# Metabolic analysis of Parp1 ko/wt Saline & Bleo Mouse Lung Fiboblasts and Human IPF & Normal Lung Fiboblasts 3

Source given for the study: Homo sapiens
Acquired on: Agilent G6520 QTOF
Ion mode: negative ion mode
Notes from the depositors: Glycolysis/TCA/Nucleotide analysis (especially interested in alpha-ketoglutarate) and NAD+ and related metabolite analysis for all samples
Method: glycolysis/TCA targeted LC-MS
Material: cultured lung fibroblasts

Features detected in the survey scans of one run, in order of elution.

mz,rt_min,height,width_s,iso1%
277.048,10.49,7.8e2,8,-
199.169,10.51,9.2e2,22,-
435.082,10.52,9.3e2,97,-
195.031,10.52,7.7e2,20,-
318.062,10.52,5.4e2,7,-
115.039,10.54,5.3e2,22,-
137.890,10.56,5.0e2,48,-
388.130,10.57,9.5e2,40,-
211.064,10.57,5.2e2,15,-
417.072,10.61,8.1e2,28,-
1007.996,10.61,7.8e2,61,-
262.063,10.61,6.1e2,18,-
603.956,10.61,5.9e2,20,-
329.096,10.61,5.9e2,8,-
269.244,10.62,6.6e2,14,-
286.103,10.64,5.4e2,20,-
208.071,10.66,9.1e2,50,-
909.056,10.66,5.8e2,78,-
251.036,10.66,5.1e2,15,-
249.975,10.66,5.1e2,40,-
423.093,10.67,8.2e2,60,-
982.304,10.67,7.0e2,6,-
357.930,10.67,5.6e2,16,-
882.026,10.67,5.1e2,34,-
116.073,10.67,4.9e2,15,-
316.062,10.69,9.4e2,48,-
305.021,10.71,1.0e3,34,-
281.250,10.71,9.4e2,15,-
502.245,10.71,5.1e2,31,-
142.020,10.72,7.7e2,59,-
235.179,10.72,7.2e2,32,-
1010.016,10.74,5.5e2,17,-
989.013,10.74,5.3e2,8,-
250.036,10.76,9.0e2,5,-
693.974,10.76,6.7e2,41,-
174.990,10.76,6.1e2,29,-
174.954,10.76,5.4e2,26,-
211.068,10.77,5.1e2,9,-
982.415,10.79,5.5e2,12,-
171.103,10.81,8.4e2,6,-
235.180,10.81,6.3e2,30,-
192.958,10.82,4.9e2,15,-
223.021,10.86,8.2e2,29,-
199.171,10.86,5.4e2,7,-
191.020,10.86,4.9e2,14,-
209.065,10.87,5.5e2,16,-
339.022,10.87,4.9e2,12,-
316.063,10.90,1.0e3,28,-
329.095,10.90,6.7e2,7,-
1080.011,10.92,6.4e2,50,-
137.035,10.92,5.8e2,6,-
999.013,10.92,5.1e2,24,-
176.988,10.94,5.4e2,8,-
154.949,10.95,1.1e3,9,-
978.972,10.95,6.3e2,19,-
422.107,10.95,5.1e2,10,-
270.940,10.97,5.0e2,27,-
258.918,11.00,1.1e3,11,-
417.068,11.00,6.6e2,33,-
195.810,11.02,8.0e2,68,-
317.094,11.02,7.0e2,16,-
258.921,11.04,8.9e2,35,-
171.101,11.05,9.0e2,14,-
187.096,11.05,5.8e2,23,-
277.051,11.07,5.8e2,19,-
339.029,11.07,5.4e2,7,-
329.095,11.07,5.2e2,9,-
330.915,11.07,5.0e2,10,-
305.023,11.09,7.8e2,20,-
232.922,11.09,5.8e2,6,-
380.997,11.09,5.4e2,16,-
856.973,11.14,8.3e2,12,-
174.991,11.14,6.4e2,4,-
201.034,11.14,5.3e2,7,-
118.971,11.14,5.1e2,18,-
171.104,11.15,9.9e2,8,-
325.019,11.15,8.5e2,33,-
331.094,11.15,6.0e2,23,-
115.039,11.15,4.8e2,22,-
210.929,11.17,1.0e3,6,-
388.130,11.17,7.1e2,16,-
417.075,11.17,5.4e2,8,-
1080.016,11.17,5.1e2,11,-
305.018,11.19,8.9e2,13,-
1046.003,11.19,5.3e2,51,-
347.088,11.20,6.9e2,18,-
958.243,11.22,7.2e2,9,-
262.061,11.22,5.7e2,22,-
1007.996,11.22,5.5e2,6,-
347.084,11.22,5.2e2,10,-
121.033,11.24,1.0e3,7,-
195.032,11.24,7.7e2,29,-
174.989,11.24,6.3e2,36,-
271.085,11.24,5.6e2,23,-
191.017,11.24,5.1e2,11,-
281.250,11.27,9.7e2,10,-
329.090,11.27,6.5e2,14,-
330.920,11.27,5.5e2,10,-
138.020,11.27,5.3e2,8,-
316.059,11.29,8.0e2,11,-
339.032,11.29,4.9e2,13,-
330.915,11.30,6.0e2,8,-
269.243,11.32,6.6e2,37,-
176.986,11.32,5.3e2,32,-
194.904,11.34,1.0e3,43,-
1005.976,11.34,7.7e2,9,-
529.282,11.34,4.8e2,16,-
388.134,11.35,6.1e2,11,-
250.980,11.35,6.1e2,13,-
130.088,11.40,6.2e2,9,-
158.081,11.40,5.8e2,38,-
1063.020,11.40,5.7e2,17,-
1008.005,11.42,6.5e2,55,-
250.039,11.44,9.8e2,80,-
162.838,11.44,5.5e2,19,-
277.046,11.44,5.5e2,13,-
211.064,11.44,5.3e2,8,-
390.129,11.45,5.6e2,28,-
437.095,11.45,5.2e2,16,-
1176.235,11.48,1.0e3,30,-
387.021,11.48,8.9e2,11,-
755.986,11.48,8.5e2,11,-
347.010,11.48,8.3e2,7,-
177.037,11.48,6.7e2,24,-
113.022,11.48,6.6e2,18,-
1007.991,11.48,6.0e2,14,-
603.958,11.48,5.5e2,12,-
867.998,11.48,5.4e2,16,-
884.001,11.48,5.3e2,7,-
1010.021,11.48,5.1e2,17,-
1046.011,11.48,4.9e2,10,-
171.101,11.50,1.0e3,64,-
856.980,11.50,9.1e2,103,-
470.254,11.50,7.0e2,46,-
317.089,11.50,6.8e2,19,-
882.022,11.50,5.3e2,25,-
999.009,11.50,5.3e2,12,-
176.046,11.52,8.7e2,13,-
423.090,11.52,8.3e2,35,-
262.058,11.52,7.0e2,26,-
209.069,11.52,4.8e2,11,-
305.022,11.53,1.0e3,20,-
208.069,11.53,9.4e2,19,-
978.977,11.53,6.8e2,34,-
181.008,11.53,6.4e2,10,-
417.073,11.53,5.7e2,52,-
994.024,11.53,4.9e2,69,-
299.003,11.55,9.7e2,29,-
330.916,11.57,6.6e2,8,-
271.086,11.57,5.3e2,15,-
199.803,11.57,5.0e2,26,-
258.921,11.58,8.5e2,21,-
195.810,11.58,7.3e2,24,-
253.216,11.62,8.5e2,34,-
192.068,11.62,5.4e2,26,-
142.020,11.63,6.3e2,15,-
316.061,11.67,9.0e2,33,-
487.293,11.67,6.5e2,9,-
132.898,11.70,7.3e2,51,-
470.252,11.72,5.4e2,8,-
162.840,11.73,5.0e2,7,-
755.979,11.75,7.8e2,8,-
693.969,11.75,7.2e2,22,-
271.083,11.75,5.8e2,7,-
176.987,11.75,5.2e2,9,-
388.132,11.77,7.0e2,20,-
192.956,11.77,6.8e2,26,-
115.039,11.77,6.3e2,5,-
136.933,11.77,5.9e2,6,-
116.928,11.77,5.6e2,28,-
174.956,11.77,5.1e2,20,-
121.028,11.78,8.5e2,10,-
339.029,11.78,5.7e2,9,-
347.085,11.80,6.9e2,7,-
470.255,11.80,6.3e2,14,-
176.043,11.82,1.0e3,32,-
173.008,11.82,5.2e2,19,-
347.089,11.83,8.5e2,24,-
129.094,11.83,7.9e2,12,-
1080.006,11.85,7.2e2,217,-
423.092,11.85,6.5e2,16,-
163.023,11.85,5.9e2,11,-
270.939,11.85,5.7e2,30,-
330.914,11.87,5.8e2,10,-
150.936,11.88,5.8e2,6,-
271.085,11.90,5.9e2,29,-
347.009,11.90,5.0e2,16,-
299.003,11.93,1.0e3,28,-
305.019,11.93,8.7e2,42,-
195.031,11.97,9.1e2,11,-
211.062,11.98,4.9e2,14,-
142.023,12.02,6.8e2,6,-
693.968,12.02,5.4e2,29,-
387.016,12.02,4.9e2,22,-
199.804,12.03,5.2e2,19,-
269.247,12.05,7.7e2,23,-
130.087,12.08,8.2e2,52,-
162.838,12.10,7.6e2,33,-
173.957,12.11,5.0e2,42,-
142.019,12.13,6.7e2,20,-
